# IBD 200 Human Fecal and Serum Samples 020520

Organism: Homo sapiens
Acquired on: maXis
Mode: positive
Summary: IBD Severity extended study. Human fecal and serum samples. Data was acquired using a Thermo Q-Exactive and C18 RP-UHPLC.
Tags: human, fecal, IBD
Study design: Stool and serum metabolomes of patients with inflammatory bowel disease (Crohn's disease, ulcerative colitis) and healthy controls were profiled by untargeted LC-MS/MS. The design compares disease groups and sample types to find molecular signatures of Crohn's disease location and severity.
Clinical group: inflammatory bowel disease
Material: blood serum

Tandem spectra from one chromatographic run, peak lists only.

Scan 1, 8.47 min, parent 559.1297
559.131	100
225.057	5
251.124	5
358.076	4
281.048	4
375.062	4

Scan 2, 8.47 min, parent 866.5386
808.579	100
809.581	56
603.533	43
184.075	23
749.509	19
866.547	17
604.546	16
810.584	15
146.982	12
725.549	11

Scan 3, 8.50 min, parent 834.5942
184.075	100
834.593	88
651.531	37
775.522	34
774.574	31
832.575	26
650.583	25
146.983	25
776.531	21
776.583	19

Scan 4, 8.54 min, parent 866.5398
808.581	100
809.583	48
603.533	33
604.530	26
605.549	19
810.588	16
749.504	14
184.072	14
750.500	12
866.536	10

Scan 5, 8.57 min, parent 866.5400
808.583	100
809.582	45
603.535	34
749.508	24
604.533	15
810.593	15
750.516	12
86.098	12
811.595	10
807.642	10

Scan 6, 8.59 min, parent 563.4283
339.251	100
563.426	77
340.250	45
337.238	34
561.125	34
560.512	25
561.360	25
279.120	25
561.409	22
560.313	22

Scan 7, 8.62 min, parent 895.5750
895.571	100
808.566	12
133.089	6
834.658	5
809.589	4
666.476	4
810.585	4
185.078	4
833.647	4
783.566	4

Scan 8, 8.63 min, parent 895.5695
895.572	100
808.589	14
809.581	7
749.501	5
828.551	5
810.587	4
184.074	3
833.632	3
776.527	3
836.648	3

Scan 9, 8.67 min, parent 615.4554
615.459	100
613.341	5
613.433	5
133.089	4
337.213	4
480.973	4
377.224	4
460.302	4

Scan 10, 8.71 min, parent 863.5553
808.583	100
809.578	33
603.533	31
749.511	27
184.074	21
802.539	17
810.593	17
625.515	14
725.556	13
750.507	12

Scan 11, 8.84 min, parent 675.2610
675.264	100
407.142	37
133.090	10
103.079	8
184.076	7
408.152	6
159.139	5
101.100	4
605.394	4
615.455	4

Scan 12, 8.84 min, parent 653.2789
597.220	100
653.282	83
541.159	56
598.221	42
329.098	26
409.065	21
542.157	21
133.084	16
353.004	13
465.126	10

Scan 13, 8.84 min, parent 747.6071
184.075	100
703.465	18
185.079	12
164.011	10
89.061	9
692.504	7
704.475	7
609.522	7
568.504	7
361.276	6

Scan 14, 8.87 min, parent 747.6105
184.075	100
703.470	17
692.495	12
361.273	11
609.522	11
744.587	10
704.465	10
164.008	9
185.077	8
605.485	7

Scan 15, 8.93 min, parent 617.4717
615.460	100
617.472	99
540.004	79
558.014	51
477.987	30
415.968	23
475.999	20
337.232	18
393.971	14
455.986	13

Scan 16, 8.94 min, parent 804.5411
184.074	100
749.509	35
625.518	29
146.983	28
750.505	13
626.515	11
603.532	10
185.078	5
86.098	5
604.539	5

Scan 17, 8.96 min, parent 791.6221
184.074	100
788.608	55
787.601	54
789.614	20
185.077	13
186.079	3

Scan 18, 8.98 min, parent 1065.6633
1065.664	100
808.585	7
810.591	4
804.545	3
189.150	3
809.593	2
155.079	2
811.595	2

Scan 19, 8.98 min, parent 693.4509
693.456	100
133.086	20
191.126	12
159.139	11
147.101	10
691.434	9
184.072	9
691.502	7
103.076	7
177.114	7

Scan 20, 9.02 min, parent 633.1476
633.148	100
357.067	4
301.058	3
358.073	2
281.054	2
299.064	2
283.054	2
225.062	2
341.017	1
373.090	1

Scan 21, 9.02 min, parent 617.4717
617.472	100
540.005	42
339.253	27
558.018	19
264.270	14
477.988	9
337.236	9
615.452	8
455.993	8
475.994	7

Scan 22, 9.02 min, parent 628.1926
355.071	100
223.066	47
359.032	26
357.071	26
281.052	23
356.072	19
371.099	19
299.062	18
267.002	17
285.013	15

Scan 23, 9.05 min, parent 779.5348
184.074	100
779.534	5
185.076	5
177.113	2
133.087	2
719.461	2
205.142	1
636.533	1
635.543	1
776.560	1

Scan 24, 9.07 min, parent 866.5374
808.580	100
809.579	46
809.631	29
810.594	27
603.526	17
749.499	17
804.551	14
604.540	13
625.515	12
184.076	12

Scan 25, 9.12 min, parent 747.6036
184.074	100
361.274	91
387.290	31
390.278	30
362.277	16
609.523	13
269.225	9
133.101	8
185.076	7
203.179	7

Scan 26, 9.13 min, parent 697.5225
638.451	100
514.459	97
697.518	54
515.457	47
639.453	42
184.075	25
133.086	18
146.983	16
516.468	14
86.099	7

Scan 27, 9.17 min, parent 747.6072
184.074	100
361.273	77
390.277	23
387.289	22
362.276	18
609.525	12
185.077	9
133.103	6
610.525	5
330.282	5

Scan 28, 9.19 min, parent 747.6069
184.074	100
361.273	49
387.289	19
390.273	16
362.276	10
609.520	6
185.077	6
388.293	5
364.258	5
269.227	4

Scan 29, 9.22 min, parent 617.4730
617.476	100
540.003	96
477.986	58
339.248	33
337.239	31
558.018	28
475.995	25
413.978	17
335.217	16
415.974	15

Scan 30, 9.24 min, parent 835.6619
184.074	100
833.643	67
832.575	54
835.662	53
833.583	32
831.551	18
697.531	17
495.297	11
133.085	10
778.536	10

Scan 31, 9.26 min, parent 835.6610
184.074	100
835.665	67
833.648	52
832.579	47
833.588	38
831.547	11
191.130	10
698.518	7
774.568	7
775.544	7

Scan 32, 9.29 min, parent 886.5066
828.551	100
829.555	66
629.544	44
769.472	37
283.020	16
770.474	14
830.552	14
886.506	13
645.490	13
630.556	8

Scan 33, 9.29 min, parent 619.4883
540.002	100
619.487	74
339.251	55
617.471	37
558.015	32
477.990	32
337.233	17
415.973	15
393.972	15
340.254	14

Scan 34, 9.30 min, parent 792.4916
184.074	100
185.078	16
788.610	10
789.609	5
186.079	5
792.494	3
651.532	2
790.617	2
86.097	1
125.000	1

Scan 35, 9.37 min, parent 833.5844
184.074	100
829.550	12
770.477	10
646.487	9
833.585	9
185.075	8
830.555	7
776.587	5
146.983	5
771.480	4

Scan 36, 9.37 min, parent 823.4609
184.074	100
769.473	33
645.483	28
305.981	12
146.983	9
823.457	6
770.479	5
86.097	5
646.483	5
185.077	5

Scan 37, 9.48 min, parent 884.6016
884.605	100
828.540	4
629.539	3
283.021	2
829.563	2
769.465	1
502.333	1
89.063	1
305.985	1
103.074	1

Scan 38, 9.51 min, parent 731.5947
184.074	100
339.289	13
185.079	10
89.062	8
133.085	7
590.520	5
187.117	5
340.289	5
589.526	5
387.238	4

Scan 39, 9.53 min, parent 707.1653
707.167	100
184.074	96
185.079	16
186.079	5
357.070	5
299.068	3
223.064	3
355.065	3
125.000	3
89.062	3

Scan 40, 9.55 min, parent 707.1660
184.074	100
707.169	25
185.077	14
186.079	4
133.086	2
357.066	2
705.577	1
223.065	1
125.000	1
103.076	1

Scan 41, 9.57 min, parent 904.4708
305.981	100
904.470	48
184.074	13
303.981	13
836.669	12
306.981	11
191.129	10
599.507	10
89.060	9
837.672	7

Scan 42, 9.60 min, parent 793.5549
184.074	100
651.532	39
652.535	15
185.077	13
789.611	5
186.078	3
653.540	3
354.281	2
790.615	2
89.059	2

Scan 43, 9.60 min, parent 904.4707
305.981	100
904.466	60
184.074	9
306.980	8
603.251	7
802.530	6
804.546	6
249.170	5
226.020	4
833.586	4

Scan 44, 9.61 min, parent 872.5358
804.549	100
805.556	56
745.479	47
184.076	38
808.581	33
622.488	19
526.324	12
809.584	12
806.538	11
810.582	11

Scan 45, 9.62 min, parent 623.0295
623.029	100
540.005	66
477.987	23
558.015	19
393.969	16
475.990	12
455.989	12
415.972	10
289.943	7
541.010	7

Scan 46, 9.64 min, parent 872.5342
804.548	100
805.547	84
184.074	33
745.475	30
808.578	29
806.560	27
621.486	22
746.477	18
103.076	13
147.105	11

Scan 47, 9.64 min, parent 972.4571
804.549	100
805.552	53
745.468	15
808.581	10
806.557	9
746.483	8
835.658	6
621.465	6
809.578	6
133.088	5

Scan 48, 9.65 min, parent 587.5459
587.549	100
251.132	7
184.072	6
558.028	6
125.024	5
585.461	5
294.163	4

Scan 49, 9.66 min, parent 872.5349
804.548	100
805.548	64
184.074	30
806.557	21
745.469	19
808.584	15
746.480	15
621.490	14
86.098	10
622.491	9

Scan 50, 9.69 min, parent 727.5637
184.074	100
337.271	27
339.289	10
146.983	8
185.074	8
363.289	7
665.459	7
669.445	7
666.487	6
390.267	6

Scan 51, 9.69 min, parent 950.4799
184.075	100
782.569	67
804.548	60
805.550	39
783.565	29
904.471	19
745.477	12
806.547	12
746.488	11
784.573	9

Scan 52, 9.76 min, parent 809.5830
184.074	100
805.550	12
622.486	9
806.553	9
746.478	8
146.982	6
185.078	5
747.480	4
809.582	4
623.492	3

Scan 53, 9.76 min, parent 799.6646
184.073	100
621.485	97
745.474	83
146.982	30
622.485	20
599.501	16
746.476	16
86.097	11
313.275	5
185.077	5

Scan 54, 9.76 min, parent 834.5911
184.074	100
834.595	22
776.589	11
832.578	9
777.583	8
651.531	8
775.528	6
652.595	6
776.523	5
778.603	4

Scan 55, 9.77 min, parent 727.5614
184.073	100
337.272	18
363.287	16
545.445	7
146.981	6
339.288	6
185.078	6
685.430	5
364.261	5
666.487	4

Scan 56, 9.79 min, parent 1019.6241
1019.621	100
804.548	35
805.553	8
378.913	6

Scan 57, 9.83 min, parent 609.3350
609.337	100
607.332	7
123.041	7
251.139	6
606.565	6
184.078	5
606.440	5
323.152	5
359.020	5

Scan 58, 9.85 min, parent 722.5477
722.549	100
184.073	50
363.288	13
540.475	7
664.465	6
185.075	5
337.271	4
720.594	4
666.476	3
364.291	2

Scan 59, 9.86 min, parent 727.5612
184.074	100
363.289	16
337.273	12
724.558	9
364.290	6
185.076	5
685.451	4
723.555	4
669.446	4
545.452	4

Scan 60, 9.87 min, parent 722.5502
722.552	100
184.074	84
363.286	12
664.462	9
540.469	8
185.075	7
337.276	6
361.270	5
685.430	5
364.284	4

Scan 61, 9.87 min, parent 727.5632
184.074	100
363.290	21
337.275	11
685.439	6
724.555	6
364.258	5
364.291	5
727.572	3
723.552	3
185.075	3

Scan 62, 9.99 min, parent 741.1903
184.074	100
281.051	31
341.019	27
597.486	26
299.063	22
598.498	19
282.055	17
415.036	17
429.085	12
355.072	11

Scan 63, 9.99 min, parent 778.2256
184.074	100
371.099	5
385.274	3
185.078	3
445.117	2
372.101	2
355.071	2
776.558	1
392.292	1
223.065	1

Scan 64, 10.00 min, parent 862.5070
804.548	100
805.552	29
745.473	18
184.073	15
746.475	14
862.513	11
808.574	7
806.561	7
621.473	6
622.487	5

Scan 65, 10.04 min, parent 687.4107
184.073	100
687.417	56
685.433	20
185.078	6
685.568	4
125.001	3
551.504	2
235.131	2
86.098	2
359.199	2

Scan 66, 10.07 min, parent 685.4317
184.075	100
685.431	35
151.073	5
185.079	5
164.010	5
683.322	5
237.108	5
683.374	4
397.181	4
235.130	4

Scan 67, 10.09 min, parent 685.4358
184.073	100
685.441	24
235.141	5
183.066	4
353.200	4
181.079	4
679.411	4
683.580	4
311.149	3
227.129	3

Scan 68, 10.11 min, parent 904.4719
904.475	100
305.981	75
306.982	15
602.245	11
603.249	11
902.459	10
86.098	9
601.516	9
835.682	8
184.074	8

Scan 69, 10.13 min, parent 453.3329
187.037	100
188.040	15
453.332	13
451.230	6
393.152	4
137.058	3
325.174	3
209.081	3
397.177	3
349.174	3

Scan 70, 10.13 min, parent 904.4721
305.981	100
904.472	84
184.075	14
834.586	14
602.240	10
307.977	9
902.507	9
835.586	7
733.564	7
648.243	6

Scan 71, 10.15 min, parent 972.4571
804.546	100
805.553	44
745.481	24
808.581	22
806.550	20
746.484	12
831.581	11
184.073	10
621.482	7
809.595	6

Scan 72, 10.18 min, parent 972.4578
804.547	100
805.548	54
745.465	32
808.576	22
806.559	13
746.476	10
830.565	8
831.576	7
184.071	7
771.496	6

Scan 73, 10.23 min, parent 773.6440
184.073	100
385.273	93
628.535	33
629.537	29
392.292	27
386.276	16
769.659	9
770.675	9
341.304	8
771.671	8

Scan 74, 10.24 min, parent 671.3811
671.381	100
197.079	3
195.062	3
184.072	3
311.149	3
669.517	3
615.425	2
667.402	2
319.186	2
582.364	2

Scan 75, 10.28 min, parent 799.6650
184.073	100
745.475	43
621.483	35
146.982	15
755.494	11
746.480	7
599.505	6
756.490	5
385.272	5
622.482	4

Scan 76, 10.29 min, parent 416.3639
151.076	100
191.106	29
150.068	26
152.081	16
416.365	15
192.108	8
80.949	8
163.115	7
86.096	6
125.005	6

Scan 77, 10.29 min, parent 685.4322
184.075	100
685.431	43
185.076	8
124.999	8
137.055	7
181.084	7
369.191	6
557.497	4
221.115	4
253.103	4

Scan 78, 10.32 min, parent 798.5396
184.074	100
798.547	17
745.470	17
621.484	16
654.543	13
755.499	9
756.510	6
653.544	6
146.982	6
385.273	6

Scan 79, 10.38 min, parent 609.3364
609.337	100
193.080	9
323.156	7
235.093	7
607.318	7
211.096	6
237.110	6
361.344	6
265.097	6
327.326	6

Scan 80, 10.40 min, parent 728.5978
184.074	100
264.269	20
548.538	10
185.077	6
236.240	5
265.270	4
282.280	4
710.587	4
685.438	4
711.587	4

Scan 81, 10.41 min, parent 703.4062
184.074	100
671.379	41
672.383	23
701.429	13
703.405	11
645.362	10
701.550	8
685.400	6
363.141	5
631.324	5

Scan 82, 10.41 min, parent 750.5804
750.582	100
184.074	45
571.473	19
363.290	14
695.459	10
146.981	8
748.534	8
409.219	6
581.292	6
389.298	6

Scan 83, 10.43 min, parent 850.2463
355.069	100
371.101	60
356.069	31
357.069	25
429.086	23
372.102	17
445.121	16
341.018	16
299.061	16
223.065	15

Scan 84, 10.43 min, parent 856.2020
856.205	100
355.069	38
356.070	28
184.072	26
357.069	26
372.100	18
358.066	14
373.102	13
371.103	11
223.063	11

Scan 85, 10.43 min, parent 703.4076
184.074	100
701.433	15
671.377	11
355.074	11
703.403	8
429.080	7
185.078	6
672.370	6
124.991	6
701.371	6

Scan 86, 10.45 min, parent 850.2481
355.070	100
371.100	68
356.070	47
429.087	36
373.094	22
372.102	21
299.061	20
223.065	19
297.080	18
357.067	18

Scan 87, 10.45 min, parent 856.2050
856.199	100
355.072	21
357.064	17
431.094	17
184.075	16
373.100	14
372.103	14
299.058	13
305.984	10
371.102	9

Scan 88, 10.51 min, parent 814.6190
184.074	100
812.611	76
810.589	15
794.685	15
632.635	13
795.677	13
633.640	12
811.594	11
185.078	10
356.065	5

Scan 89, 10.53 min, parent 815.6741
184.073	100
812.614	54
813.616	45
632.634	12
794.687	10
795.683	7
811.593	5
815.681	5
633.634	4
355.065	4

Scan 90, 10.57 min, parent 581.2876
452.360	100
266.286	36
453.365	35
312.325	10
186.062	9
267.289	7
581.281	7
251.128	6
142.937	5
561.593	5

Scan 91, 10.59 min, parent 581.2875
452.359	100
266.283	42
453.364	24
312.325	18
267.282	14
579.318	8
142.938	7
578.650	7
69.070	7
560.578	6

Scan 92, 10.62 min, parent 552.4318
550.627	100
145.102	14
209.078	12
144.091	10
157.098	9
119.085	9
171.117	8
404.301	8
237.111	8
223.095	8

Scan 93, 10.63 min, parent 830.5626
830.562	100
647.500	42
771.490	38
648.507	21
146.982	19
772.489	18
625.522	14
775.523	13
651.527	9
649.501	8

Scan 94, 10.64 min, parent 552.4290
550.626	100
123.042	19
223.148	8
431.279	7
549.439	7
207.033	7
107.088	6
437.195	6
171.116	6
251.092	6

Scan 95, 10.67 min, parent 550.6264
550.625	100
123.041	16
460.361	11
145.102	10
235.132	8
119.085	7
253.195	7
277.109	7
165.163	7
135.118	6

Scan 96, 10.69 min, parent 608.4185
608.419	100
437.253	22
307.149	20
307.284	19
267.123	16
235.137	16
253.144	16
605.423	16
291.112	15
123.041	14

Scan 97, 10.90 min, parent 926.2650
371.099	100
355.071	72
429.089	46
372.099	41
373.096	26
445.117	24
281.048	20
356.067	20
359.027	18
430.087	14

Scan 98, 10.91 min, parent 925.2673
355.068	100
371.099	81
356.070	41
429.081	39
445.120	29
357.066	20
373.098	19
430.087	18
372.099	17
281.049	17

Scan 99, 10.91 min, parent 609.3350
609.336	100
236.236	22
607.516	15
607.315	14
237.107	13
64.981	10
307.143	8
179.066	7
293.135	7
182.966	7

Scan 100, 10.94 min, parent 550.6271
550.624	100
295.148	8
223.094	8
209.086	6
487.265	5
548.344	5
481.233	5
181.081	5
179.065	4
547.320	4

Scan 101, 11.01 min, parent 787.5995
184.073	100
185.079	11
743.457	11
787.596	9
645.480	9
164.008	5
120.966	4
649.520	3
216.921	3
783.551	3

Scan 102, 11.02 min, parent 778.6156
184.073	100
778.612	34
639.496	4
613.503	3
185.086	3
179.065	3
309.125	3
381.184	3
496.328	3
385.271	2

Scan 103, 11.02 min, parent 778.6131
184.073	100
778.608	32
639.500	10
185.077	4
613.485	3
599.490	3
341.152	2
80.947	2
576.497	2
267.130	2

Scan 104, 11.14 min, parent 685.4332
685.429	100
216.923	11
184.069	9
683.430	6
292.174	6
683.320	6
391.202	6
80.948	5
249.119	5
179.071	5

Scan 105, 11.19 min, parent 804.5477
184.074	100
804.540	72
621.481	45
745.474	42
146.982	36
622.477	28
746.474	15
86.096	15
749.506	10
185.074	7

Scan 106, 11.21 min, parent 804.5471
804.541	100
184.072	100
745.469	45
621.476	43
622.486	20
146.981	19
746.481	14
625.514	10
599.501	8
623.491	7

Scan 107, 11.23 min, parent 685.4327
685.427	100
683.596	1
237.104	1
197.078	1

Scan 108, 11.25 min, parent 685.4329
685.428	100

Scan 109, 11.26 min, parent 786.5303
124.087	100
184.073	82
663.443	34
607.386	32
122.096	28
551.323	19
664.456	16
608.390	15
185.077	9
782.560	8

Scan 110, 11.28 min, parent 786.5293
124.087	100
184.073	62
122.096	32
607.383	30
663.447	29
551.322	25
495.260	11
552.329	11
608.388	11
664.451	10

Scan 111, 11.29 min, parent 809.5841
184.072	100
685.430	20
805.547	11
686.433	10
749.493	6
625.516	6
806.534	6
146.981	5
750.497	5
603.525	5

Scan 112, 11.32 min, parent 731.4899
687.434	100
686.431	48
184.073	46
688.437	17
729.372	6
689.443	4
185.078	4
69.045	4
123.044	4
665.495	4

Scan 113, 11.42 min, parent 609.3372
609.336	100
607.326	12
295.145	8
205.083	6
239.086	6
323.151	6
351.171	6
103.014	6
123.039	5
237.104	5

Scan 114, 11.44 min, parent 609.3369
609.332	100
237.111	7
606.421	7
607.316	7
295.163	6
106.964	6
255.120	5
90.976	5
357.174	5
333.124	5

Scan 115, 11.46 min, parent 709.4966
641.506	100
642.511	48
643.518	11
707.449	5
237.109	5
652.469	4
179.072	4
351.204	3
642.382	3
707.524	3

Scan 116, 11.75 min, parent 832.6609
832.653	100
830.556	24
771.484	16
648.495	9
647.493	8
146.981	8
775.513	7
772.501	7
651.526	5
158.962	4

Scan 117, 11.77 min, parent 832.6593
832.648	100
771.493	12
647.507	9
830.559	9
216.921	8
775.516	7
146.980	7
772.477	6
829.390	6
651.523	5

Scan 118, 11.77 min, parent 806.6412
806.638	100
184.072	47
804.540	21
621.473	19
146.980	18
745.467	15
746.472	9
264.265	8
86.097	6
599.491	5
